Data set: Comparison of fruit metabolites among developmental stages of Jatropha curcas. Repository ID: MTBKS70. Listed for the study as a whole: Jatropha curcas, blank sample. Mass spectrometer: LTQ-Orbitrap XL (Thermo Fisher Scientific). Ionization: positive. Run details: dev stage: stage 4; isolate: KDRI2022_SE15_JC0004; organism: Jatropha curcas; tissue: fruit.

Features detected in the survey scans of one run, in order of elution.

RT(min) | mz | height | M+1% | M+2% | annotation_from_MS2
4.83 | 309.975 | 7.3e5 | - | - |
4.83 | 268.948 | 6.9e5 | - | - |
4.83 | 147.051 | 5.2e5 | 12 | 11 |
4.83 | 382.929 | 5.1e5 | - | - |
4.83 | 197.041 | 5.0e5 | 11 | 14 |
4.83 | 182.963 | 4.9e5 | - | - |
4.83 | 189.098 | 4.6e5 | 11 | 13 |
4.86 | 152.038 | 5.6e6 | 4 | 6 |
4.86 | 111.010 | 4.0e6 | 5 | 3 |
4.86 | 140.962 | 1.1e6 | - | - |
4.86 | 254.943 | 8.7e5 | 12 | 13 |
4.86 | 200.973 | 8.4e5 | 25 | 23 |
4.86 | 181.989 | 7.5e5 | 4 | - |
4.86 | 295.969 | 5.2e5 | - | - |
4.88 | 125.987 | 3.9e5 | - | - |
4.91 | 112.007 | 4.7e6 | - | - |
4.99 | 121.122 | 2.1e6 | - | - |
4.99 | 548.270 | 6.2e5 | 11 | - |
4.99 | 411.204 | 3.9e5 | 42 | - |
5.11 | 121.122 | 2.2e6 | 7 | - |
5.11 | 171.149 | 4.3e5 | - | - |
5.15 | 810.415 | 2.6e6 | 89 | - |
5.15 | 158.003 | 8.7e5 | - | - |
5.15 | 103.112 | 7.7e5 | 7 | - |
5.15 | 147.113 | 7.2e5 | 17 | - | C6H15N2O2+
5.18 | 102.091 | 3.2e6 | 6 | - |
5.21 | 147.113 | 1.9e6 | 6 | - | C6H15N2O2+
5.24 | 133.097 | 1.4e6 | 6 | - |
5.27 | 201.993 | 5.8e5 | - | - |
5.27 | 122.924 | 4.0e5 | - | - |
5.31 | 103.112 | 7.7e5 | - | - |
5.31 | 1139.653 | 7.4e5 | 65 | 21 |
5.37 | 212.842 | 1.2e6 | - | - |
5.37 | 106.951 | 6.8e5 | - | - |
5.40 | 206.886 | 7.4e6 | - | - |
5.40 | 296.804 | 6.5e5 | - | - |
5.40 | 380.765 | 5.3e5 | - | - |
5.42 | 124.923 | 2.9e6 | - | - |
5.42 | 274.874 | 1.3e6 | 3 | 23 |
5.42 | 273.137 | 5.4e5 | - | - |
5.45 | 122.925 | 1.9e7 | - | - |
5.45 | 190.912 | 1.0e6 | 2 | 16 |
5.45 | 358.835 | 1.0e6 | - | - |
5.45 | 526.758 | 9.0e5 | 7 | 43 |
5.45 | 442.797 | 8.4e5 | 5 | 33 |
5.45 | 610.720 | 6.1e5 | 9 | 51 |
5.45 | 694.681 | 5.4e5 | 13 | 63 |
5.48 | 778.643 | 5.1e5 | 22 | 75 |
5.48 | 862.605 | 4.3e5 | 29 | 77 |
5.53 | 542.732 | 4.0e6 | 7 | 46 |
5.53 | 878.579 | 9.1e5 | 37 | 83 |
5.53 | 964.539 | 6.2e5 | 18 | 31 |
5.53 | 546.728 | 4.1e5 | 7 | 14 |
5.55 | 122.925 | 2.6e7 | 1 | 15 |
5.55 | 290.848 | 1.3e7 | 3 | 28 |
5.55 | 458.771 | 3.7e6 | 5 | 42 |
5.55 | 374.809 | 2.8e6 | 4 | 35 |
5.55 | 626.694 | 1.7e6 | 6 | 55 |
5.55 | 710.655 | 1.4e6 | 20 | 64 |
5.55 | 794.617 | 1.2e6 | 32 | 80 |
5.55 | 962.540 | 5.2e5 | 48 | - |
5.58 | 206.886 | 1.2e7 | 2 | 21 |
5.58 | 174.896 | 1.2e6 | - | - |
5.61 | 122.925 | 2.6e7 | 1 | 15 |
5.61 | 212.852 | 3.4e6 | - | - |
5.61 | 380.775 | 2.1e6 | - | - |
5.61 | 464.737 | 1.4e6 | - | - |
5.61 | 632.660 | 1.2e6 | - | - |
5.61 | 716.621 | 8.2e5 | 22 | 69 |
5.61 | 800.583 | 6.5e5 | 22 | 76 |
5.61 | 550.696 | 6.4e5 | - | - |
5.61 | 466.735 | 6.2e5 | - | - |
5.61 | 634.658 | 6.2e5 | - | - |
5.63 | 296.814 | 2.5e6 | - | - |
5.63 | 548.698 | 1.1e6 | - | - |
5.63 | 298.812 | 7.0e5 | - | - |
5.63 | 214.850 | 7.0e5 | - | - |
5.63 | 382.773 | 6.8e5 | - | - |
5.66 | 189.160 | 5.8e5 | - | - |
5.68 | 174.896 | 2.5e6 | - | - |
5.68 | 280.819 | 5.6e5 | - | - |
5.68 | 176.894 | 4.0e5 | - | - |
5.71 | 112.896 | 2.0e6 | - | - |
5.71 | 102.092 | 1.6e6 | - | - |
5.71 | 121.123 | 1.1e6 | - | - |
5.71 | 265.112 | 7.0e5 | 14 | - |
5.71 | 114.893 | 6.5e5 | - | - |
5.71 | 266.160 | 6.2e5 | - | - |
5.71 | 310.829 | 4.3e5 | - | - |
5.75 | 171.017 | 1.8e6 | 5 | 8 |
5.75 | 208.973 | 6.9e5 | - | - |
5.75 | 106.050 | 6.5e5 | - | - |
5.75 | 186.828 | 3.9e5 | - | - |
5.75 | 204.870 | 3.8e5 | - | - |
5.78 | 235.181 | 4.6e6 | 15 | - |
5.78 | 102.091 | 2.6e6 | - | - |
5.78 | 103.112 | 7.0e5 | - | - |
5.81 | 134.045 | 5.3e6 | 4 | 1 |
5.81 | 166.914 | 1.1e6 | - | - |
5.81 | 185.032 | 7.6e5 | 13 | 14 |
